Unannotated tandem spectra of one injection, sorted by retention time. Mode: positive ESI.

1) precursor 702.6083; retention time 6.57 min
{"mass": [685.511, 365.135, 686.513, 265.166, 133.086, 221.139, 177.113, 271.260, 503.306, 183.216, 315.288, 127.149, 504.308, 343.162], "I": [999, 462, 276, 228, 184, 183, 156, 129, 105, 102, 99, 96, 94, 73]}

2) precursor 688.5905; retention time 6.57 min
{"mass": [671.496, 672.494, 177.112, 133.087, 685.512, 265.168, 221.137, 503.307, 441.267, 686.519, 309.190, 257.247, 353.216, 219.130], "I": [999, 684, 571, 508, 439, 320, 270, 196, 185, 179, 157, 155, 155, 127]}

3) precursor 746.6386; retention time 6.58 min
{"mass": [729.535, 730.541, 221.138, 315.283, 133.085, 265.166, 271.264, 105.069, 547.330, 177.112, 541.254, 365.131, 113.134, 309.194], "I": [999, 498, 284, 273, 225, 213, 210, 176, 157, 153, 127, 124, 105, 105]}

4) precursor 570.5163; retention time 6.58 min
{"mass": [553.429, 371.225, 554.439, 133.085, 177.111, 315.287, 199.127, 265.165, 271.262, 538.334, 221.142, 309.190, 245.137, 472.293], "I": [999, 337, 332, 327, 163, 141, 136, 100, 92, 92, 90, 85, 80, 77]}

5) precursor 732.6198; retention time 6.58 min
{"mass": [729.538, 715.521, 730.539, 223.144, 716.516, 177.112, 133.085, 271.267, 547.327, 459.287, 309.192, 441.280, 117.089, 503.301], "I": [999, 799, 719, 649, 639, 589, 569, 539, 530, 500, 429, 389, 370, 370]}

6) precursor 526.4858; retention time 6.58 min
{"mass": [509.405, 327.201, 510.407, 221.136, 177.113, 133.085, 315.290, 511.410, 265.166, 271.261, 199.125, 316.291, 428.256, 309.189], "I": [999, 325, 323, 219, 172, 153, 120, 105, 104, 95, 72, 64, 59, 57]}

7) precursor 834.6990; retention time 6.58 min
{"mass": [817.591, 133.086, 819.614, 309.196, 353.216, 212.181, 315.296, 818.588, 89.058, 820.590, 183.210, 124.087, 203.138, 359.225], "I": [999, 470, 461, 418, 358, 324, 324, 299, 248, 248, 231, 222, 222, 222]}

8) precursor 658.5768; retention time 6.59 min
{"mass": [641.483, 642.487, 459.280, 271.262, 133.087, 177.113, 265.164, 221.138, 227.235, 371.224, 561.395, 315.289, 117.091, 183.211], "I": [999, 308, 181, 179, 161, 151, 123, 102, 92, 67, 66, 62, 61, 55]}

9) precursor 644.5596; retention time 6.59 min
{"mass": [627.469, 459.278, 628.473, 133.086, 177.111, 221.137, 257.247, 460.275, 629.477, 265.164, 642.497, 301.272, 641.482, 365.132], "I": [999, 522, 391, 351, 321, 277, 172, 150, 150, 144, 140, 130, 122, 114]}

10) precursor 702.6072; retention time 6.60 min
{"mass": [685.511, 365.138, 686.512, 133.084, 315.293, 265.161, 503.305, 177.113, 397.242, 271.262, 328.218, 687.517, 221.141, 441.272], "I": [999, 374, 305, 188, 188, 127, 97, 91, 91, 86, 86, 86, 84, 81]}

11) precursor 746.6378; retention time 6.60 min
{"mass": [729.531, 730.540, 221.138, 177.112, 133.085, 271.262, 265.158, 731.540, 315.295, 547.335, 697.354, 161.116, 309.187, 310.195], "I": [999, 376, 248, 237, 153, 130, 118, 98, 92, 92, 81, 78, 78, 78]}

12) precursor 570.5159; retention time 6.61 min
{"mass": [553.233, 554.238, 371.096, 177.049, 133.038, 271.166, 555.235, 372.097, 421.195, 221.058, 265.070, 227.156, 309.083, 353.093], "I": [999, 341, 336, 137, 123, 112, 73, 64, 48, 46, 40, 34, 34, 34]}

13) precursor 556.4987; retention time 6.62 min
{"mass": [539.223, 540.226, 177.049, 257.156, 371.094, 133.039, 301.166, 372.095, 265.073, 221.059, 553.234, 541.228, 178.051, 495.212], "I": [999, 336, 262, 188, 181, 159, 131, 92, 86, 83, 73, 70, 67, 57]}

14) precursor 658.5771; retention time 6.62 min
{"mass": [641.258, 642.257, 133.038, 177.047, 459.121, 309.079, 643.261, 271.172, 315.182, 266.064, 183.148, 227.158, 265.069, 415.102], "I": [999, 554, 338, 321, 163, 130, 109, 97, 97, 95, 89, 89, 87, 85]}

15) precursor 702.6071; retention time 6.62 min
{"mass": [685.267, 686.270, 365.005, 503.133, 221.061, 133.038, 605.205, 177.049, 309.083, 265.074, 315.179, 397.109, 271.164, 606.202], "I": [999, 612, 417, 262, 251, 243, 220, 172, 152, 138, 135, 107, 104, 104]}

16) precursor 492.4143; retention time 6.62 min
{"mass": [483.679, 484.180, 486.156, 484.682, 133.038, 486.656, 489.191, 384.103, 177.050, 102.032, 124.038, 395.086, 475.170, 127.104], "I": [999, 760, 482, 375, 294, 187, 166, 127, 121, 115, 112, 110, 73, 71]}

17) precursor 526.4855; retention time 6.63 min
{"mass": [509.225, 327.085, 510.228, 133.039, 328.087, 315.177, 221.059, 511.226, 177.050, 271.169, 265.069, 183.143, 316.180, 239.061], "I": [999, 441, 404, 231, 172, 112, 107, 93, 84, 70, 62, 43, 40, 35]}

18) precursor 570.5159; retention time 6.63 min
{"mass": [553.235, 554.238, 371.094, 133.038, 177.050, 315.177, 271.164, 272.168, 221.057, 283.076, 509.217, 555.243, 309.078, 265.071], "I": [999, 413, 292, 184, 182, 86, 85, 81, 72, 61, 58, 58, 57, 51]}

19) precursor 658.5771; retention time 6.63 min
{"mass": [641.257, 642.256, 177.048, 459.117, 133.040, 221.060, 265.078, 309.084, 316.181, 465.218, 643.261, 315.180, 353.092, 644.263], "I": [999, 434, 407, 380, 230, 139, 129, 100, 98, 93, 91, 89, 89, 89]}

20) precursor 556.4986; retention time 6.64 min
{"mass": [539.222, 371.096, 540.225, 177.049, 553.231, 221.060, 133.039, 554.240, 183.143, 301.166, 549.698, 125.088, 258.156, 222.064], "I": [999, 699, 682, 469, 437, 431, 382, 355, 328, 257, 235, 213, 207, 191]}

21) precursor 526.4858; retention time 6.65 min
{"mass": [509.405, 327.203, 510.409, 221.139, 133.086, 177.112, 183.210, 511.417, 271.262, 315.287, 328.203, 265.163, 283.176, 117.094], "I": [999, 485, 336, 127, 124, 106, 102, 98, 84, 80, 77, 63, 56, 46]}

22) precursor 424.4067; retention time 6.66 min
{"mass": [407.337, 177.111, 239.149, 408.341, 133.086, 240.153, 318.196, 257.246, 169.196, 195.125, 221.136, 151.096, 409.335, 213.220], "I": [999, 355, 345, 282, 238, 164, 138, 104, 82, 64, 63, 61, 61, 57]}

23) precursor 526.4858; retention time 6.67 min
{"mass": [509.405, 327.201, 510.408, 177.112, 133.086, 221.138, 511.412, 328.204, 315.288, 271.262, 183.211, 265.163, 465.378], "I": [999, 405, 318, 201, 141, 112, 100, 79, 56, 54, 53, 40, 34]}

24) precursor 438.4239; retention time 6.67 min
{"mass": [421.353, 239.148, 133.086, 422.354, 177.113, 240.155, 195.123, 221.141, 271.265, 127.148, 183.211, 199.120, 423.359, 340.213], "I": [999, 734, 326, 326, 170, 101, 80, 77, 59, 53, 49, 48, 47, 44]}

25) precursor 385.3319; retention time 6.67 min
{"mass": [133.086, 145.018, 177.108, 221.135, 324.189, 102.069, 155.098, 165.088, 371.227, 168.103, 314.956, 383.722, 163.023, 234.083], "I": [999, 817, 726, 618, 545, 526, 526, 490, 490, 454, 454, 454, 436, 436]}

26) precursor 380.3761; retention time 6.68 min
{"mass": [363.310, 195.124, 364.313, 133.084, 257.245, 196.126, 178.114, 145.016, 169.211, 177.111, 340.069, 377.763, 169.061, 218.086], "I": [999, 398, 160, 150, 145, 106, 101, 90, 75, 75, 67, 65, 62, 62]}

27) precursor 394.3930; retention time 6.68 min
{"mass": [377.325, 195.123, 378.331, 133.087, 177.111, 196.125, 151.098, 315.293, 127.145, 155.099, 302.191, 271.265, 206.997, 221.023], "I": [999, 625, 324, 123, 122, 67, 52, 48, 43, 38, 38, 36, 33, 33]}

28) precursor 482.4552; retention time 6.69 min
{"mass": [465.379, 283.175, 466.381, 133.086, 177.111, 284.178, 271.262, 467.382, 221.140, 239.150, 265.168], "I": [999, 592, 236, 135, 125, 89, 76, 56, 38, 34, 32]}

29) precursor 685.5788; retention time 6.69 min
{"mass": [221.137, 177.112, 503.306, 133.085, 315.287, 265.163, 271.263, 504.307, 353.214, 309.192, 183.210, 117.091, 161.117, 272.263], "I": [999, 885, 755, 710, 657, 416, 404, 355, 351, 302, 269, 257, 204, 204]}

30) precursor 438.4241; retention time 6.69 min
{"mass": [421.352, 239.150, 422.357, 133.086, 177.112, 240.151, 195.124, 141.163, 183.208, 423.354, 241.149, 315.284, 221.139, 340.210], "I": [999, 745, 330, 180, 178, 108, 84, 69, 66, 61, 54, 52, 47, 43]}

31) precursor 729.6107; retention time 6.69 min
{"mass": [133.085, 547.330, 315.286, 271.264, 177.111, 265.166, 221.135, 309.188, 266.167, 353.218, 726.469, 227.236, 397.241, 134.088], "I": [999, 708, 592, 509, 441, 393, 378, 369, 345, 330, 311, 272, 247, 218]}

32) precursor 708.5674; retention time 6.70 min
{"mass": [365.135, 705.539, 704.536, 366.140, 367.144, 688.518, 239.144, 309.187, 512.807, 705.458], "I": [999, 502, 408, 381, 215, 210, 166, 166, 166, 160]}

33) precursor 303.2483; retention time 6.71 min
{"mass": [145.086, 146.089, 201.148, 173.080, 117.017, 135.029, 89.023, 163.096, 202.150], "I": [999, 147, 139, 69, 58, 53, 36, 34, 33]}

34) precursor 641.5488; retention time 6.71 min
{"mass": [325.198, 337.104, 133.086, 459.279, 341.171, 326.200, 221.136, 177.110, 338.107, 315.288, 460.285, 265.164, 271.259, 353.221], "I": [999, 626, 420, 376, 351, 292, 280, 272, 270, 229, 215, 198, 183, 123]}

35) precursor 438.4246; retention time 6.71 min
{"mass": [239.149, 421.353, 133.086, 422.355, 240.155, 177.111, 423.359, 183.210, 195.124, 315.291, 151.098], "I": [999, 676, 207, 190, 130, 84, 63, 36, 35, 31, 31]}

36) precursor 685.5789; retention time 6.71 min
{"mass": [133.086, 221.137, 177.112, 503.302, 271.262, 315.287, 397.242, 183.210, 353.214, 309.190, 265.161, 272.267, 504.312, 161.118], "I": [999, 680, 600, 533, 500, 436, 348, 273, 243, 239, 227, 214, 189, 185]}

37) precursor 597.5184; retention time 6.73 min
{"mass": [133.086, 415.255, 177.112, 265.165, 315.288, 221.138, 271.262, 183.210, 327.202, 328.207, 359.311, 371.227, 416.255, 227.239], "I": [999, 990, 618, 358, 241, 229, 229, 222, 169, 141, 141, 136, 124, 117]}

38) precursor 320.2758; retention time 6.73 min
{"mass": [145.086, 201.148, 318.203, 318.706, 202.153, 146.090, 191.093, 303.213, 135.029, 247.153, 318.290, 259.024, 104.028, 105.032], "I": [999, 425, 423, 238, 86, 78, 71, 68, 52, 42, 42, 41, 39, 39]}

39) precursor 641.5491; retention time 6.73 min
{"mass": [337.104, 325.199, 133.084, 177.112, 338.109, 315.288, 459.283, 265.165, 271.265, 183.211, 327.202, 221.136, 175.097, 460.283], "I": [999, 988, 437, 271, 255, 250, 247, 197, 166, 155, 145, 139, 134, 102]}

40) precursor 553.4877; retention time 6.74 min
{"mass": [133.085, 177.112, 371.227, 221.136, 315.287, 271.264, 265.162, 117.091, 327.201, 283.174, 372.230, 227.237, 183.210, 113.132], "I": [999, 686, 658, 358, 332, 220, 163, 161, 140, 133, 117, 109, 100, 93]}

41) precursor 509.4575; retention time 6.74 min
{"mass": [327.201, 133.085, 177.113, 328.205, 283.174, 221.138, 134.089, 465.377, 315.288, 227.237, 271.262, 239.149, 117.091, 141.166], "I": [999, 655, 467, 222, 198, 147, 141, 133, 124, 102, 99, 97, 89, 72]}

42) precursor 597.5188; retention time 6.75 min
{"mass": [415.254, 133.085, 221.137, 177.111, 183.210, 416.259, 265.166, 271.262, 315.290, 117.090, 178.116, 327.206, 255.240, 309.194], "I": [999, 825, 492, 450, 360, 264, 216, 195, 189, 180, 123, 123, 114, 111]}

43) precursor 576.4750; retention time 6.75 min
{"mass": [337.101, 556.439, 573.472, 338.107, 373.229, 365.140, 545.573, 345.210, 125.097, 144.079, 574.462, 257.181, 285.185, 367.124], "I": [999, 776, 682, 588, 459, 447, 364, 306, 294, 282, 282, 270, 270, 270]}

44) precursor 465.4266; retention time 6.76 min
{"mass": [283.175, 133.086, 177.113, 284.178, 183.211, 265.160, 195.122, 315.289, 271.262, 239.147, 127.145, 272.269, 183.080, 371.108], "I": [999, 551, 328, 173, 99, 86, 80, 80, 68, 59, 58, 53, 40, 40]}

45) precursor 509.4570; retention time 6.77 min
{"mass": [327.201, 133.085, 177.112, 183.209, 239.149, 221.138, 271.263, 328.203, 283.175, 134.091, 195.123, 99.038, 327.248, 315.290], "I": [999, 605, 430, 204, 170, 151, 147, 119, 115, 90, 89, 82, 80, 75]}

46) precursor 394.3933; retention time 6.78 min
{"mass": [195.123, 377.327, 378.329, 133.086, 196.126, 177.112, 151.096], "I": [999, 779, 203, 163, 118, 73, 32]}

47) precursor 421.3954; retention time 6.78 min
{"mass": [239.150, 133.086, 177.112, 240.154, 195.128, 151.097, 183.209, 141.166, 377.328, 134.091, 315.296, 221.137, 233.083, 227.231], "I": [999, 412, 186, 162, 74, 56, 56, 54, 46, 42, 41, 37, 35, 34]}

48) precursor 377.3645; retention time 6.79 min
{"mass": [195.123, 133.086, 196.126, 177.112, 127.148, 151.097, 141.166, 107.070, 197.130, 89.059, 99.113, 289.174, 271.300, 227.238], "I": [999, 387, 206, 150, 70, 65, 54, 51, 43, 37, 37, 37, 35, 34]}

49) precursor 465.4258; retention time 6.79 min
{"mass": [283.176, 133.085, 177.110, 284.178, 183.211, 127.149, 315.287, 221.139, 265.165, 400.335, 195.120, 272.272, 134.086, 239.147], "I": [999, 490, 384, 210, 187, 140, 131, 102, 100, 84, 79, 77, 75, 75]}

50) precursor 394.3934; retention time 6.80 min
{"mass": [195.123, 377.327, 378.328, 196.126, 133.086, 177.111, 183.211, 178.116, 151.096, 107.070, 197.124], "I": [999, 809, 282, 138, 132, 90, 52, 35, 33, 31, 30]}

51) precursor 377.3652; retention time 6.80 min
{"mass": [195.123, 133.086, 177.112, 196.126, 151.096, 141.165, 183.213, 227.240, 203.037, 108.072, 107.068, 127.148, 333.299, 113.129], "I": [999, 355, 120, 102, 80, 65, 55, 49, 42, 38, 36, 36, 36, 35]}

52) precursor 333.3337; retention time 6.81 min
{"mass": [149.060, 151.096, 105.033, 150.063, 133.086, 218.062, 322.706, 130.066, 137.125, 152.097, 153.125, 302.161, 161.089, 150.092], "I": [999, 603, 251, 173, 122, 94, 88, 79, 79, 79, 75, 75, 72, 69]}

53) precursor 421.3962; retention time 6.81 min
{"mass": [239.149, 133.085, 177.114, 240.153, 183.212, 377.331, 195.123, 221.141, 89.062, 271.261, 309.241, 136.107, 315.295, 299.254], "I": [999, 454, 196, 128, 78, 76, 72, 68, 64, 62, 60, 56, 56, 52]}

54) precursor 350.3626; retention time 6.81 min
{"mass": [151.096, 333.299, 133.087, 152.100, 334.304, 127.150, 335.254, 107.069, 184.214, 233.235, 257.130, 335.304, 347.709, 113.130], "I": [999, 312, 148, 112, 71, 56, 39, 36, 36, 35, 33, 32, 32, 31]}

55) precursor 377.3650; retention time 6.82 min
{"mass": [195.123, 133.086, 177.112, 196.128, 134.088, 183.208, 163.070, 107.071, 113.129, 333.204, 125.131, 153.098, 311.269, 152.081], "I": [999, 474, 280, 119, 65, 64, 54, 52, 49, 47, 44, 44, 44, 39]}

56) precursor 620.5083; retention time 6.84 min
{"mass": [617.492, 365.140, 616.486, 337.102, 124.080, 295.168, 142.098, 160.011, 444.759, 267.167, 149.056, 600.459, 203.134, 306.743], "I": [999, 530, 530, 500, 424, 424, 409, 409, 394, 379, 363, 363, 348, 348]}

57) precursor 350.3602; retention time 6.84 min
{"mass": [151.096, 333.299, 127.147, 152.099, 334.305, 107.067, 183.210, 133.088, 125.132, 225.168, 286.762, 135.091, 139.080, 304.095], "I": [999, 290, 113, 96, 92, 81, 75, 70, 55, 55, 53, 51, 51, 51]}

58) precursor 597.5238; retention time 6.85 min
{"mass": [415.254, 133.086, 177.112, 315.288, 183.211, 265.163, 134.086, 371.231, 416.259, 221.137, 353.217, 417.247, 223.152, 178.116], "I": [999, 766, 529, 421, 303, 285, 233, 226, 178, 171, 160, 143, 139, 132]}

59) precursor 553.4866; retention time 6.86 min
{"mass": [371.228, 133.086, 177.112, 315.290, 183.210, 221.137, 372.234, 117.092, 134.090, 283.177, 265.160, 465.375, 316.287, 271.261], "I": [999, 800, 542, 343, 281, 245, 232, 147, 134, 134, 131, 121, 111, 108]}

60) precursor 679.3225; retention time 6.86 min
{"mass": [365.136, 337.105, 366.136, 338.106, 677.476, 367.139, 337.164, 397.264, 551.720, 232.128, 247.102, 339.117, 247.158, 319.126], "I": [999, 815, 286, 148, 106, 90, 36, 36, 36, 34, 32, 32, 31, 31]}

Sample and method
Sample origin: Homo sapiens
MS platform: maXis
Material: skin swab
Title: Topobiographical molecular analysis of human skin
